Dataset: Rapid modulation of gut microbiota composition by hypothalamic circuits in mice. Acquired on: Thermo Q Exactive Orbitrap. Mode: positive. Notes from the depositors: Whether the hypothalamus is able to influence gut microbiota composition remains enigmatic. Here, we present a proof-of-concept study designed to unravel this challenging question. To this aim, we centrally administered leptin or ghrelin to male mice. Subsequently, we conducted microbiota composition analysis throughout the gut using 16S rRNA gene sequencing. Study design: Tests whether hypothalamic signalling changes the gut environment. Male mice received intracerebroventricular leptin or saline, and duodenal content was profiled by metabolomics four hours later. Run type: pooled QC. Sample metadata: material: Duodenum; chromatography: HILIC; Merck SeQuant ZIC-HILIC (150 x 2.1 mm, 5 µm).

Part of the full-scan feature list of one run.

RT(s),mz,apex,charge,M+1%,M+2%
1194,90.0578,4.0e4,-,-,-
1194,170.0811,3.8e4,-,-,-
1194,139.1230,2.1e4,-,-,-
1194,75.0571,2.1e4,-,-,-
1197,123.0552,5.1e5,-,-,-
1197,129.1046,2.9e4,-,-,-
1197,196.1080,2.1e4,-,-,-
1200,165.9254,1.3e5,-,-,-
1200,121.9744,6.1e4,-,-,-
1200,181.8993,3.5e4,-,-,-
1200,96.9218,3.0e4,-,-,-
1200,186.0873,2.8e4,-,-,-
1200,208.1331,2.3e4,-,-,-
1200,182.1386,2.1e4,-,-,-
1200,192.1382,1.9e4,-,-,-
1204,188.1757,1.4e5,-,-,-
1204,240.9435,3.7e4,-,-,-
1204,267.9624,3.0e4,-,-,-
1204,210.1123,2.8e4,-,-,-
1204,202.1801,2.4e4,-,-,-
1204,174.9533,2.4e4,-,-,-
1204,183.1127,1.9e4,-,-,-
1207,103.1230,5.2e4,-,-,-
1207,172.1080,2.5e4,-,-,-
1207,230.1861,2.2e4,-,-,-
1210,228.2320,2.1e4,-,-,-
1220,114.0338,6.0e4,-,-,-
1220,312.9311,3.4e4,-,-,-
1220,95.0634,2.7e4,-,-,-
1223,79.9898,5.6e5,-,-,-
1223,225.0293,4.5e5,1,6,-
1223,193.9737,3.0e5,-,-,-
1223,125.9859,2.4e5,-,-,-
1223,227.0337,1.5e5,-,-,-
1223,114.0622,1.4e5,-,-,-
1223,122.5471,1.3e5,-,-,-
1223,268.9802,1.3e5,-,-,-
1223,181.9882,1.1e5,-,-,-
1223,210.9637,1.0e5,-,-,-
1223,110.0600,9.6e4,-,-,-
1223,186.0073,8.1e4,-,-,-
1223,251.9901,7.6e4,-,-,-
1223,241.9614,6.7e4,-,-,-
1223,220.9344,5.9e4,-,-,-
1223,244.0350,5.0e4,-,-,-
1223,159.1492,4.7e4,-,-,-
1223,237.9244,4.4e4,-,-,-
1223,152.1070,4.2e4,-,-,-
1223,227.9536,4.0e4,-,-,-
1223,196.0038,3.5e4,-,-,-
1223,180.0873,3.4e4,-,-,-
1223,373.3137,3.2e4,-,-,-
1223,264.0247,3.0e4,-,-,-
1223,237.0059,2.6e4,-,-,-
1223,243.9583,2.5e4,-,-,-
1223,152.9469,2.4e4,-,-,-
1223,202.1549,2.4e4,-,-,-
1223,285.9122,2.4e4,-,-,-
1223,195.0054,2.3e4,-,-,-
1223,222.1123,2.2e4,-,-,-
1223,136.1121,2.2e4,-,-,-
1223,356.8938,2.1e4,-,-,-
1223,142.9760,2.1e4,-,-,-
1223,339.9034,1.9e4,-,-,-
1226,181.0284,7.1e5,1,7,-
1226,208.0393,5.3e5,1,9,-
1226,184.0029,2.9e5,-,-,-
1226,186.0185,1.2e5,-,-,-
1226,296.9704,9.7e4,-,-,-
1226,139.0179,8.6e4,-,-,-
1226,213.0181,7.6e4,-,-,-
1226,207.9892,6.8e4,-,-,-
1226,313.9605,6.8e4,-,-,-
1226,312.9425,6.7e4,-,-,-
1226,171.0056,6.4e4,-,-,-
1226,222.0548,6.2e4,-,-,-
1226,222.9984,4.8e4,-,-,-
1226,200.0229,4.5e4,-,-,-
1226,255.9437,4.1e4,-,-,-
1226,183.9448,3.7e4,-,-,-
1226,142.0975,3.3e4,-,-,-
1226,329.9326,3.2e4,-,-,-
1226,241.0493,2.7e4,-,-,-
1226,212.9794,2.6e4,-,-,-
1226,200.9348,2.6e4,-,-,-
1226,639.5734,2.5e4,-,-,-
1226,206.1539,2.4e4,-,-,-
1226,195.9796,2.4e4,-,-,-
1226,214.9425,2.3e4,-,-,-
1226,305.9116,1.9e4,-,-,-
1229,140.0015,6.5e4,-,-,-
1229,323.9309,2.4e4,-,-,-
1229,310.9858,2.0e4,-,-,-
1233,141.1134,4.8e5,-,-,-
1233,129.1386,4.5e4,-,-,-
1233,355.2832,2.1e4,-,-,-
1233,134.1175,2.0e4,-,-,-
1236,102.0338,1.6e5,-,-,-
1236,83.0544,6.3e4,-,-,-
1236,114.0740,2.8e4,-,-,-
1236,200.0341,2.7e4,-,-,-
1236,340.9211,2.4e4,-,-,-
1236,424.3052,2.4e4,-,-,-
1242,230.1862,2.2e4,-,-,-
1245,104.0706,6.3e5,-,-,-
1245,203.0086,5.4e4,-,-,-
1245,224.9713,3.0e4,-,-,-
1245,295.9410,2.7e4,-,-,-
1245,373.3136,2.5e4,-,-,-
1249,76.0394,8.7e5,-,-,-
1249,170.1175,3.1e4,-,-,-
1249,79.0430,2.1e4,-,-,-
1252,141.1134,4.5e5,-,-,-
1252,166.0805,2.8e4,-,-,-
1252,226.1647,2.6e4,-,-,-
1252,83.0459,1.9e4,-,-,-
1255,155.0926,2.4e4,-,-,-
1258,104.0706,7.4e5,-,-,-
1258,83.0578,3.0e5,-,-,-
1258,112.0393,2.5e4,-,-,-
1262,83.0811,1.2e5,-,-,-
1268,114.0992,3.6e4,-,-,-
1271,173.0433,2.1e4,-,-,-
1275,114.0686,2.8e5,-,-,-
1275,114.0712,1.1e5,-,-,-
1275,124.1121,2.4e4,-,-,-
1275,182.1386,2.3e4,-,-,-
1281,388.3415,2.2e4,-,-,-
1281,191.9280,2.1e4,-,-,-
1284,88.0757,8.2e5,-,-,-
1284,123.0552,5.6e5,-,-,-
1284,118.0663,9.4e4,-,-,-
1284,144.0807,8.9e4,-,-,-
1284,227.1388,4.1e4,-,-,-
1284,292.2266,3.9e4,-,-,-
1284,139.0947,3.3e4,-,-,-
1284,202.1801,2.9e4,-,-,-
1284,295.2263,2.5e4,-,-,-
1284,115.0502,2.4e4,-,-,-
1284,211.1076,2.4e4,-,-,-
1284,206.1539,2.1e4,-,-,-
1284,182.1175,2.0e4,-,-,-
1287,141.1134,4.9e5,-,-,-
1287,348.3103,4.0e4,-,-,-
1287,202.1437,2.5e4,-,-,-
1287,156.1131,2.3e4,-,-,-
1291,202.1549,2.1e4,-,-,-
1294,123.9714,2.3e4,-,-,-
1297,142.9385,5.0e4,-,-,-
1297,635.5428,3.4e4,-,-,-
1297,95.0573,2.9e4,-,-,-
1297,165.1121,2.3e4,-,-,-
1297,138.0428,2.2e4,-,-,-
1297,236.9068,2.0e4,-,-,-
1300,104.0706,8.0e5,-,-,-
1300,76.0393,7.1e5,-,-,-
1300,114.0623,1.3e5,-,-,-
1300,83.0402,1.2e5,-,-,-
1300,96.0444,1.2e5,-,-,-
1300,114.0338,4.5e4,-,-,-
1300,182.0924,3.5e4,-,-,-
1300,208.1331,2.7e4,-,-,-
1300,174.1124,2.7e4,-,-,-
1300,183.9651,2.5e4,-,-,-
1300,106.0394,2.5e4,-,-,-
1300,424.3046,2.2e4,-,-,-
1300,186.0873,2.1e4,-,-,-
1303,75.0571,2.1e4,-,-,-
1303,163.1328,2.1e4,-,-,-
1307,89.1073,7.2e5,1,6,-
1307,72.0809,5.1e5,1,5,-
1307,476.3057,2.3e4,-,-,-
1307,134.0712,2.2e4,-,-,-
1310,390.2996,3.1e4,-,-,-
1310,215.9796,2.7e4,-,-,-
1310,216.1956,2.3e4,-,-,-
1313,88.0757,7.9e5,-,-,-
1313,123.0552,5.6e5,-,-,-
1313,141.1134,4.8e5,-,-,-
1313,83.0803,1.3e5,-,-,-
1313,110.0600,1.0e5,-,-,-
1313,114.0985,4.4e4,-,-,-
1313,171.1127,2.9e4,-,-,-
1313,168.0654,2.6e4,-,-,-
1313,222.1123,2.3e4,-,-,-
1313,152.1181,2.2e4,-,-,-
1313,137.1073,2.2e4,-,-,-
1313,113.1073,2.1e4,-,-,-
1313,85.0607,2.1e4,-,-,-
1316,74.0601,6.1e5,-,-,-
1316,96.0574,4.1e4,-,-,-
1316,156.1019,3.2e4,-,-,-
1316,355.2834,2.3e4,-,-,-
1316,214.1185,2.1e4,-,-,-
1316,80.0325,2.0e4,-,-,-
1323,376.3413,2.7e4,-,-,-
1323,164.0918,2.6e4,-,-,-
1323,124.0392,2.2e4,-,-,-
1323,128.1433,2.2e4,-,-,-
1323,139.0178,2.0e4,-,-,-
